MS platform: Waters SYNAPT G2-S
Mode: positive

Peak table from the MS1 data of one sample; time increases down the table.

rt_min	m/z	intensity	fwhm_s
12.06	817.673	7.8e2	4
12.06	705.506	5.5e2	29
12.06	577.336	5.3e2	33
12.06	845.705	4.9e2	11
12.06	774.608	4.4e2	15
12.06	717.558	4.4e2	4
12.06	844.676	3.9e2	16
12.06	813.635	3.6e2	20
12.08	789.634	6.1e2	13
12.08	682.508	5.9e2	16
12.08	855.680	4.2e2	6
12.08	819.639	3.8e2	12
12.10	258.279	6.3e2	57
12.10	309.278	6.2e2	12
12.10	832.682	5.9e2	13
12.10	714.586	4.5e2	15
12.10	870.713	4.5e2	7
12.10	876.714	4.2e2	24
12.10	793.597	4.1e2	20
12.13	782.720	7.8e2	8
12.13	848.768	7.3e2	25
12.13	551.502	7.1e2	70
12.13	825.774	6.9e2	9
12.13	851.787	6.2e2	17
12.13	645.461	5.9e2	54
12.13	820.741	5.5e2	14
12.13	876.791	4.6e2	14
12.13	898.769	4.5e2	6
12.13	834.750	4.5e2	26
12.13	818.626	4.5e2	20
12.13	872.721	4.4e2	60
12.13	733.533	4.1e2	13
12.13	747.546	3.7e2	11
12.13	702.532	3.7e2	5
12.14	751.571	9.7e2	18
12.14	818.637	6.3e2	17
12.14	462.290	5.6e2	34
12.14	809.574	3.7e2	8
12.16	171.149	5.5e2	82
12.16	638.482	5.1e2	38
12.16	809.565	5.1e2	9
12.16	761.580	4.9e2	8
12.16	858.699	4.6e2	16
12.16	356.080	4.1e2	27
12.18	357.215	5.3e2	13
12.18	788.631	5.2e2	23
12.18	663.464	4.6e2	6
12.18	830.664	4.3e2	9
12.18	733.509	3.7e2	19
12.19	850.786	5.1e2	29
12.19	663.454	5.0e2	19
12.21	691.490	9.4e2	17
12.21	556.405	8.5e2	54
12.21	789.643	5.1e2	32
12.21	735.539	4.5e2	16
12.21	664.460	4.4e2	11
12.21	771.552	4.3e2	16
12.21	947.741	3.6e2	18
12.23	815.653	5.7e2	8
12.23	734.530	5.2e2	7
12.23	742.617	5.0e2	18
12.23	898.780	4.4e2	9
12.25	577.519	3.7e2	16
12.26	436.036	5.6e2	37
12.26	692.494	5.5e2	17
12.26	761.611	3.9e2	10
12.26	797.733	3.8e2	11
12.28	675.515	6.6e2	18
12.28	365.136	5.4e2	43
12.28	577.441	4.8e2	29
12.28	826.614	4.3e2	26
12.28	670.561	4.3e2	11
12.28	495.353	4.2e2	73
12.28	517.334	4.0e2	86
12.28	550.417	3.8e2	9
12.30	869.699	6.9e2	30
12.30	533.311	5.9e2	42
12.30	895.714	5.6e2	27
12.30	732.523	4.6e2	9
12.30	870.738	3.7e2	26
12.31	430.390	4.6e2	18
12.31	871.728	4.6e2	29
12.33	776.626	4.3e2	22
12.33	398.991	3.6e2	18
12.35	230.140	4.0e2	9
12.35	858.694	4.0e2	10
12.37	761.568	4.9e2	20
12.37	815.662	4.7e2	21
12.37	859.705	4.6e2	18
12.37	782.726	4.0e2	18
12.37	523.468	4.0e2	10
12.37	923.749	3.8e2	12
12.39	810.752	1.3e3	12
12.39	796.736	1.3e3	12
12.39	824.766	1.2e3	15
12.39	441.298	9.4e2	29
12.39	457.271	9.3e2	20
12.39	822.751	9.1e2	40
12.39	429.239	8.8e2	8
12.39	539.379	8.5e2	9
12.39	794.717	6.8e2	9
12.39	506.315	6.7e2	16
12.39	523.412	6.1e2	6
12.39	537.486	5.8e2	31
12.39	877.803	5.1e2	8
12.39	902.807	4.9e2	10
12.39	836.773	4.9e2	25
12.39	801.689	4.9e2	11
12.39	830.671	4.6e2	24
12.39	820.652	4.4e2	18
12.39	762.570	4.3e2	29
12.39	809.743	3.9e2	44
12.39	903.730	3.9e2	42
12.39	701.529	3.9e2	15
12.39	715.485	3.7e2	12
12.39	900.797	3.6e2	71
12.39	818.678	3.6e2	16
12.41	843.683	9.3e2	20
12.41	810.760	5.0e2	7
12.41	794.727	4.5e2	9
12.41	280.096	3.8e2	21
12.41	350.254	3.8e2	26
12.41	335.167	3.6e2	9
12.43	787.584	4.1e2	22
12.43	255.065	4.0e2	24
12.43	872.709	3.8e2	37
12.43	512.378	3.8e2	59
12.45	536.165	3.0e3	5
12.45	537.165	1.8e3	5
12.45	600.431	1.2e3	39
12.45	401.238	9.5e2	106
12.45	281.049	8.4e2	5
12.45	846.698	5.4e2	19
12.45	827.702	4.8e2	25
12.45	870.652	4.6e2	19
12.46	304.300	8.0e2	59
12.46	395.167	6.0e2	54
12.46	814.595	4.3e2	17
12.46	667.454	3.8e2	15
12.48	897.725	6.3e2	12
12.48	826.625	5.9e2	59
12.48	782.720	5.3e2	24
12.48	388.395	3.6e2	15
12.50	876.795	5.1e2	25
12.50	776.543	3.6e2	16
12.51	621.360	4.4e2	20
12.53	476.405	5.0e2	5
12.53	719.510	4.5e2	9
12.53	822.762	3.6e2	13
12.55	774.543	5.3e2	15
12.55	430.387	4.7e2	20
12.55	702.534	4.1e2	12
12.57	689.477	9.0e2	12
12.57	706.505	5.1e2	7
12.57	827.626	3.8e2	33
12.57	761.604	3.6e2	24
12.58	780.591	7.1e2	24
12.58	794.730	4.4e2	10
12.58	733.539	4.1e2	28
12.62	668.618	5.3e3	8
12.63	688.490	7.3e2	7
12.63	689.488	7.3e2	14
12.63	705.503	5.8e2	18
12.63	311.295	4.3e2	56
12.63	855.740	4.0e2	15
12.63	811.757	4.0e2	26
12.63	919.699	3.9e2	34
12.63	694.633	3.9e2	29
12.66	565.386	1.3e3	79
12.66	845.696	1.3e3	11
12.66	836.763	8.1e2	6
12.66	859.711	7.8e2	9
12.66	732.510	7.7e2	57
12.66	850.783	7.7e2	35
12.66	803.648	7.0e2	6
12.66	857.695	6.6e2	28
12.66	781.090	6.5e2	10
12.66	789.632	6.3e2	10
12.66	768.708	5.6e2	7
12.66	493.347	5.4e2	34
12.66	638.485	4.8e2	9
12.66	867.685	4.8e2	7
12.66	633.510	4.6e2	16
12.66	335.127	4.4e2	4
12.66	874.782	4.4e2	45
12.66	870.741	4.1e2	36
12.66	577.519	3.9e2	13
12.66	230.140	3.9e2	24
12.68	849.774	4.2e2	7
12.68	874.791	3.6e2	8
12.70	682.510	6.4e2	20
12.70	923.741	4.7e2	10
12.70	435.200	4.1e2	29
12.71	649.481	8.1e2	19
12.71	871.709	7.2e2	25
12.71	855.683	4.3e2	11
12.71	720.521	4.2e2	20
12.71	816.582	4.1e2	7
12.71	638.474	4.1e2	11
12.71	811.584	4.1e2	19
